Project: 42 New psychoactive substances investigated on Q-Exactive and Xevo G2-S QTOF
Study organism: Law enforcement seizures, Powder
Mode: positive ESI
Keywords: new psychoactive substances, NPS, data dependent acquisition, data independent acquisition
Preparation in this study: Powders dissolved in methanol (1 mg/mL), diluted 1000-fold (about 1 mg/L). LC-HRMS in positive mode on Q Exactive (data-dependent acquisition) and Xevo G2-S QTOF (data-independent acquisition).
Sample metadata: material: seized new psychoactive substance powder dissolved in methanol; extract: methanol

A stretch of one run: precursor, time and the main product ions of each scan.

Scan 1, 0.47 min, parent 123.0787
Mz = [79.056, 81.071, 83.062, 123.082]
y = [12, 9, 100, 84]

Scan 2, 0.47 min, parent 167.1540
Mz = [84.960, 102.971, 142.967, 167.154]
y = [100, 16, 12, 83]

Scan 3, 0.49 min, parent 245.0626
Mz = [66.907, 90.978, 92.117, 103.040, 116.066, 133.908, 196.880, 215.053, 215.090, 220.947, 234.134, 245.063]
y = [1, 1, 2, 3, 1, 1, 1, 13, 2, 1, 2, 100]

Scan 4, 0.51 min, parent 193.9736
Mz = [68.984, 82.015, 86.994, 89.061, 100.025, 101.027, 102.023, 105.004, 107.002, 110.009, 112.008, 113.964, 118.036, 128.019, 129.021, 130.017, 146.030, 147.033, 148.027, 151.037, 169.042, 171.040]
y = [6, 7, 12, 6, 21, 7, 9, 13, 7, 11, 4, 9, 6, 100, 28, 39, 20, 4, 7, 5, 7, 6]

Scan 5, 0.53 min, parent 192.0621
Mz = [82.014, 86.994, 100.025, 105.004, 110.009, 118.035, 128.019, 129.020, 130.017, 146.030, 151.037, 166.981, 169.042]
y = [5, 8, 15, 7, 13, 5, 100, 15, 12, 22, 5, 4, 5]

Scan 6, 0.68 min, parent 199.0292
Mz = [74.097, 78.998, 97.008, 100.077, 106.992, 125.003, 128.951, 158.003, 174.985, 176.014]
y = [14, 10, 21, 5, 55, 100, 6, 41, 10, 25]

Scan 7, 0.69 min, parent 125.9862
Mz = [56.966, 71.014, 81.070, 84.960, 102.972, 120.982, 124.078, 124.089]
y = [5, 4, 22, 100, 17, 5, 13, 75]

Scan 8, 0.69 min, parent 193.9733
Mz = [59.050, 68.983, 82.014, 86.993, 89.060, 100.025, 101.027, 102.022, 105.004, 107.001, 110.010, 111.011, 112.007, 113.964, 118.035, 128.019, 129.020, 130.017, 146.030, 147.031, 148.027, 151.035]
y = [5, 6, 8, 13, 7, 25, 6, 9, 15, 5, 11, 4, 6, 7, 8, 100, 30, 36, 19, 6, 8, 5]

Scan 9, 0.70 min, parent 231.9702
Mz = [84.961, 87.984, 113.103, 132.903, 155.072, 173.083, 190.946, 192.980, 208.955, 217.109, 226.969]
y = [6, 6, 6, 72, 6, 11, 9, 6, 100, 21, 26]

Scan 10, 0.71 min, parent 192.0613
Mz = [82.014, 86.994, 100.025, 105.004, 110.009, 118.035, 128.019, 129.022, 130.018, 146.030]
y = [5, 7, 15, 7, 14, 5, 100, 16, 11, 21]

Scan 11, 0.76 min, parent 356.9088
Mz = [90.977, 220.935, 288.922]
y = [100, 39, 32]

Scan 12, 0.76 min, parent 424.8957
Mz = [51.200, 64.864, 90.977, 170.761, 220.938, 288.927, 308.413]
y = [6, 5, 100, 6, 43, 35, 7]
